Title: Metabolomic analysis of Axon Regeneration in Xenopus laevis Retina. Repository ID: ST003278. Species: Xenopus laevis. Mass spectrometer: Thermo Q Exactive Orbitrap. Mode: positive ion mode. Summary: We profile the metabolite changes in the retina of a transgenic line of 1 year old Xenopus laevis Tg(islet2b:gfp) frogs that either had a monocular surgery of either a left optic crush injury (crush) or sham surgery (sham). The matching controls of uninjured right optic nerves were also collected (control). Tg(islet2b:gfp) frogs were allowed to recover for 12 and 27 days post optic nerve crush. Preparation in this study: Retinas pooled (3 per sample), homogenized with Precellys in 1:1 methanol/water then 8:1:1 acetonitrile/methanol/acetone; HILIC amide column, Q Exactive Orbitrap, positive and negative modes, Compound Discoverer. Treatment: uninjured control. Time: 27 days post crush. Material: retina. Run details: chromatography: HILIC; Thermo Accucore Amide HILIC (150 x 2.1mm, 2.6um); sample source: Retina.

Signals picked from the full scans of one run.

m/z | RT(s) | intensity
296.2425 | 840 | 1.7e5
168.1573 | 840 | 1.7e5
685.3907 | 840 | 1.7e5
314.3045 | 840 | 1.6e5
365.1563 | 840 | 1.6e5
488.3568 | 840 | 1.6e5
387.0861 | 840 | 1.5e5
350.1659 | 840 | 1.5e5
708.4875 | 840 | 1.5e5
342.1009 | 840 | 1.5e5
101.1076 | 840 | 1.4e5
388.2530 | 840 | 1.4e5
74.0718 | 840 | 1.4e5
336.2735 | 840 | 1.4e5
169.1598 | 840 | 1.4e5
160.1329 | 840 | 1.4e5
326.3773 | 840 | 1.4e5
405.0523 | 840 | 1.3e5
425.2861 | 840 | 1.3e5
368.4242 | 840 | 1.3e5
268.2111 | 840 | 1.3e5
74.0969 | 842 | 1.3e6
86.0967 | 842 | 9.9e5
104.1071 | 844 | 1.5e6
352.1815 | 845 | 8.0e5
88.1125 | 845 | 5.1e5
337.1454 | 845 | 1.4e5
74.0969 | 848 | 1.2e6
86.0968 | 848 | 8.1e5
279.0926 | 848 | 7.7e5
146.1172 | 848 | 3.0e5
215.1249 | 848 | 1.4e5
332.3302 | 849 | 7.6e5
113.1074 | 849 | 5.7e5
298.3096 | 849 | 5.6e5
144.9819 | 849 | 4.9e5
304.2990 | 849 | 4.4e5
282.3148 | 849 | 4.1e5
324.1503 | 849 | 3.5e5
256.2992 | 849 | 3.3e5
263.0882 | 849 | 3.2e5
273.1665 | 849 | 2.9e5
353.1444 | 849 | 2.7e5
167.1539 | 849 | 2.5e5
132.1017 | 849 | 2.5e5
300.3253 | 849 | 2.4e5
217.1042 | 849 | 2.0e5
360.3614 | 849 | 1.9e5
125.1072 | 849 | 1.8e5
277.1133 | 849 | 1.4e5
155.1441 | 849 | 1.4e5
118.1226 | 849 | 1.3e5
203.1750 | 849 | 1.3e5
105.1105 | 850 | 8.1e5
83.0609 | 850 | 4.3e5
102.1280 | 850 | 4.1e5
79.9902 | 850 | 4.0e5
87.1002 | 850 | 2.6e5
75.1003 | 850 | 2.6e5
111.0918 | 850 | 2.1e5
95.0607 | 850 | 1.4e5
331.2082 | 850 | 1.4e5
146.9800 | 852 | 2.3e5
280.0959 | 852 | 1.5e5
296.2941 | 856 | 1.5e6
331.2082 | 856 | 1.5e6
103.0950 | 856 | 1.4e6
100.1124 | 856 | 1.4e6
153.1384 | 856 | 1.4e6
346.3096 | 856 | 1.3e6
116.1071 | 856 | 1.2e6
305.1563 | 856 | 1.2e6
215.1250 | 856 | 1.2e6
95.0607 | 856 | 1.2e6
127.1229 | 856 | 1.2e6
89.1159 | 856 | 1.1e6
202.1797 | 856 | 1.1e6
196.2056 | 856 | 1.1e6
141.1383 | 856 | 1.0e6
104.1090 | 856 | 1.0e6
79.9902 | 856 | 1.0e6
119.1179 | 856 | 9.8e5
371.0914 | 856 | 9.6e5
97.0764 | 856 | 9.5e5
104.1095 | 856 | 8.7e5
193.1332 | 856 | 8.7e5
312.2889 | 856 | 8.7e5
597.3388 | 856 | 8.6e5
641.3648 | 856 | 8.3e5
104.1044 | 856 | 8.2e5
255.1561 | 856 | 8.1e5
270.2785 | 856 | 7.9e5
493.3125 | 856 | 7.7e5
349.1824 | 856 | 7.7e5
114.1108 | 856 | 7.6e5
576.4093 | 856 | 7.5e5
226.9509 | 856 | 7.4e5
342.3358 | 856 | 7.3e5
182.1901 | 856 | 7.1e5
146.9801 | 856 | 7.0e5
620.4354 | 856 | 7.0e5
114.1278 | 856 | 6.8e5
553.3125 | 856 | 6.6e5
537.3388 | 856 | 6.6e5
160.1329 | 856 | 6.6e5
318.2784 | 856 | 6.6e5
330.3146 | 856 | 6.4e5
532.3833 | 856 | 6.4e5
101.1077 | 856 | 6.4e5
301.0745 | 856 | 6.2e5
123.0791 | 856 | 6.2e5
240.1799 | 856 | 6.2e5
302.2836 | 856 | 6.1e5
254.2836 | 856 | 6.1e5
685.3911 | 856 | 6.0e5
393.2085 | 856 | 5.9e5
158.1537 | 856 | 5.8e5
81.0452 | 856 | 5.7e5
664.4617 | 856 | 5.4e5
625.3908 | 856 | 5.4e5
409.1824 | 856 | 5.3e5
318.2914 | 856 | 5.2e5
348.3252 | 856 | 5.1e5
344.2271 | 856 | 5.0e5
172.1692 | 856 | 4.9e5
106.1114 | 856 | 4.9e5
449.2864 | 856 | 4.8e5
116.1435 | 856 | 4.8e5
365.1564 | 856 | 4.8e5
228.2682 | 856 | 4.8e5
495.0893 | 856 | 4.7e5
581.3647 | 856 | 4.6e5
193.1809 | 856 | 4.5e5
405.0523 | 856 | 4.3e5
368.4242 | 856 | 4.3e5
186.1849 | 856 | 4.2e5
336.2736 | 856 | 4.2e5
233.2007 | 856 | 4.1e5
251.1847 | 856 | 4.1e5
326.3773 | 856 | 4.1e5
708.4877 | 856 | 4.1e5
729.4171 | 856 | 4.1e5
108.0810 | 856 | 4.1e5
509.2864 | 856 | 4.1e5
106.0865 | 856 | 4.0e5
106.0653 | 856 | 4.0e5
308.2424 | 856 | 4.0e5
669.4168 | 856 | 4.0e5
118.0863 | 856 | 4.0e5
94.0655 | 856 | 3.9e5
389.1767 | 856 | 3.8e5
104.1026 | 856 | 3.7e5
129.1385 | 856 | 3.7e5
122.0964 | 856 | 3.7e5
144.1381 | 856 | 3.7e5
388.2531 | 856 | 3.7e5
242.2836 | 856 | 3.6e5
296.2425 | 856 | 3.6e5
126.1277 | 856 | 3.6e5
104.1009 | 856 | 3.4e5
88.0762 | 856 | 3.4e5
90.9770 | 856 | 3.4e5
320.2940 | 856 | 3.3e5
173.0781 | 856 | 3.2e5
250.2007 | 856 | 3.2e5
200.2005 | 856 | 3.2e5
294.9383 | 856 | 3.1e5
272.2941 | 856 | 3.1e5
277.1044 | 856 | 3.1e5
90.0917 | 856 | 3.1e5
158.9638 | 856 | 3.1e5
432.2793 | 856 | 3.0e5
150.1275 | 856 | 3.0e5
511.0846 | 856 | 3.0e5
104.1174 | 856 | 3.0e5
271.1508 | 856 | 2.9e5
174.1486 | 856 | 2.9e5
752.5139 | 856 | 2.9e5
212.1489 | 856 | 2.8e5
242.9249 | 856 | 2.8e5
141.1019 | 856 | 2.8e5
340.3202 | 856 | 2.8e5
120.0808 | 856 | 2.8e5
425.2862 | 856 | 2.8e5
136.1119 | 856 | 2.7e5
497.2348 | 856 | 2.6e5
380.2128 | 856 | 2.6e5
188.1641 | 856 | 2.6e5
228.2317 | 856 | 2.6e5
368.3514 | 856 | 2.5e5
210.1332 | 856 | 2.5e5
85.0765 | 856 | 2.5e5
183.1489 | 856 | 2.5e5
104.1038 | 856 | 2.4e5
128.1433 | 856 | 2.4e5
270.3147 | 856 | 2.4e5
222.1695 | 856 | 2.4e5
713.4429 | 856 | 2.4e5
157.1697 | 856 | 2.3e5
214.2161 | 856 | 2.3e5
